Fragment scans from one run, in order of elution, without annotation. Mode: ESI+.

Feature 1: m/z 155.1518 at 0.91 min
51.0215	175
55.0516	218
57.0463	252
60.9862	169
62.0176	160
63.0227	251
77.0408	348
87.0269	242
89.0412	155
90.0293	320
102.0455	427
115.0530	999
139.8996	764
140.0456	160

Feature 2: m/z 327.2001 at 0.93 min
55.9322	820
83.0440	999
89.0575	287
94.0629	229
94.0764	98
123.1004	63
130.0384	609
152.8725	608

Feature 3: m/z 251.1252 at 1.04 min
51.0211	556
61.0096	385
65.0373	808
77.0399	656
79.0387	565
92.0450	70
127.8877	51
144.9036	283
158.9014	417
196.9646	999

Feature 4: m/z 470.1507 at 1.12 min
51.9401	425
70.0630	458
131.0426	999
137.0218	369
153.0639	376
154.0031	239
158.0059	564
188.9961	220

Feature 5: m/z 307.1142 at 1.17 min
51.0227	231
55.9370	202
65.0361	490
66.0438	401
77.0395	999
91.0580	175
93.0566	467
94.0663	122
119.0600	441
144.0509	387
144.0765	953
146.0620	408
185.0853	116
208.1040	199

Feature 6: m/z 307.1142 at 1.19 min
55.0152	450
55.0519	420
58.0645	239
65.0417	332
67.0537	244
68.0435	529
74.9286	285
77.0361	999
93.0586	671
94.0668	399
115.0589	261
128.0506	212
130.0670	295
152.0492	392

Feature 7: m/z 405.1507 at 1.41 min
51.0224	535
55.0538	999
56.9632	408
69.0333	462
91.0551	445
95.0524	310
105.0693	558
117.0666	648
121.0638	336
132.0893	506
135.0422	394
188.0762	382
261.1465	337
286.1224	387

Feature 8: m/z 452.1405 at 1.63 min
55.0535	999
77.0393	409
79.0529	217
81.0380	222
106.0633	472
129.0643	323
159.9902	173
161.0922	198
163.0939	239
176.0450	212
178.0779	355
192.0604	382
250.1562	170
258.1779	197

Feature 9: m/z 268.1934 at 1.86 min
51.0150	243
65.0304	283
77.0289	490
80.0399	339
91.0429	387
107.0476	264
117.0444	234
118.0512	703
119.0527	205
129.0526	231
139.0375	282
166.0446	215
167.0534	999
168.0591	805

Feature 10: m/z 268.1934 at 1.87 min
65.0299	352
66.0386	506
77.0294	999
80.0413	180
91.0437	451
107.0491	202
117.0430	417
118.0513	477
119.0532	310
128.0490	246
141.0516	206
166.0432	372
167.0499	996
168.0607	428

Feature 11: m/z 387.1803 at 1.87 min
51.0178	58
77.0299	417
78.0326	31
79.0448	511
80.0479	42
91.0452	126
103.0414	192
105.0574	999
106.0597	93

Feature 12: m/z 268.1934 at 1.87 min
53.0325	165
65.0319	193
66.0398	309
77.0296	694
80.0391	386
91.0435	440
107.0457	168
117.0442	140
118.0514	664
128.0455	187
154.0439	168
166.0460	240
167.0534	999
168.0618	412

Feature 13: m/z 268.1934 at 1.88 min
51.0171	205
65.0311	270
77.0301	257
91.0437	454
92.0371	154
106.0555	220
107.0485	400
108.0489	122
117.0429	206
118.0527	349
128.0450	135
166.0487	126
167.0524	999
168.0658	459

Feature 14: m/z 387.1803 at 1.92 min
51.0173	31
77.0300	415
78.0326	59
79.0449	364
91.0433	82
93.0570	46
103.0425	202
105.0575	999
106.0615	75

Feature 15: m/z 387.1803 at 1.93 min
65.0324	31
77.0300	502
78.0323	39
79.0455	355
91.0441	131
93.0590	37
103.0422	122
105.0583	999
105.0958	35
106.0613	55

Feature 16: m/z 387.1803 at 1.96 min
53.0330	45
69.0259	31
77.0297	674
78.0305	51
79.0452	437
80.0468	34
91.0415	93
103.0425	177
105.0580	999
106.0602	123

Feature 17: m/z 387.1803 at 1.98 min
65.0302	47
77.0298	319
79.0460	327
80.0482	55
88.0104	31
91.0442	43
103.0422	142
105.0586	999
106.0615	84

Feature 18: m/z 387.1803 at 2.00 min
77.0298	298
79.0456	330
103.0427	189
105.0580	999
106.0628	94

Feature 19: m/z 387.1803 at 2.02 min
51.0161	50
77.0295	451
79.0451	398
91.0418	46
103.0416	143
105.0586	999
106.0599	72

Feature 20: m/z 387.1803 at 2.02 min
51.0167	46
77.0307	434
78.0335	61
79.0452	392
91.0451	71
103.0418	268
105.0589	999
106.0613	55

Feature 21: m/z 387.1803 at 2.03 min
51.0148	30
77.0296	410
78.0330	78
79.0454	478
91.0440	67
103.0428	171
105.0582	999
106.0609	205

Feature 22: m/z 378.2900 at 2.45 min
55.0544	294
80.0482	105
92.0492	101
93.0566	292
106.0666	78
107.0601	358
166.0625	68
167.0718	999
168.0778	516
169.0843	92
183.0879	126
184.0990	582
185.1020	131
195.0897	83

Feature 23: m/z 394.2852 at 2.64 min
55.0477	674
57.0627	142
80.0392	219
92.0383	390
93.0464	999
106.0416	164
107.0467	550
120.0653	166
134.0288	377
167.0540	252
182.0619	145
183.0699	738
184.0770	720
185.0795	139

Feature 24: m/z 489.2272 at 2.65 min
77.0293	116
79.0452	134
91.0451	73
103.0429	93
105.0587	999
106.0613	55
119.0353	66

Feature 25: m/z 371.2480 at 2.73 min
157.0874	150
158.0931	76
182.0947	67
184.1120	141
325.1651	72
339.1849	999
340.1884	325
341.1878	44

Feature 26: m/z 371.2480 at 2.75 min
142.0636	60
154.0654	38
157.0863	280
158.0905	174
159.0947	32
169.0773	34
182.0947	72
184.1093	169
198.1218	50
311.1459	32
325.1642	97
326.1612	33
339.1851	999
340.1855	309

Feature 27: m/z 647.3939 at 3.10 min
51.0227	501
55.0185	46
69.0357	510
70.0364	214
85.0265	999
94.0739	613
97.0625	255
105.0687	316
119.0818	314
121.0934	71
210.1140	64
299.1236	259
325.1790	195

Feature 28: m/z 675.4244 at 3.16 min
69.0302	204
83.0491	277
107.0849	370
111.0414	417
119.0842	933
120.0870	289
132.0801	230
133.0962	352
135.0798	999
174.1271	319
175.1280	289
282.0971	330
317.1870	200
404.1763	234

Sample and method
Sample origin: Antarctic bacteria
Acquired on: Agilent QTOF
Study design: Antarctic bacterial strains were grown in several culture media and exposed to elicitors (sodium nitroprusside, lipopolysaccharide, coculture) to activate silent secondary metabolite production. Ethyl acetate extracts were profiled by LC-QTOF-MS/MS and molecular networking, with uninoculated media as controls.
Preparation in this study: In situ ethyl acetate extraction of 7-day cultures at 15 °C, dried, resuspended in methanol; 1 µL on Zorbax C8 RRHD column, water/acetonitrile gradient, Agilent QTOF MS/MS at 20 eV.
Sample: medium: ES; treatment: lipopolysaccharide (LPS)
Study: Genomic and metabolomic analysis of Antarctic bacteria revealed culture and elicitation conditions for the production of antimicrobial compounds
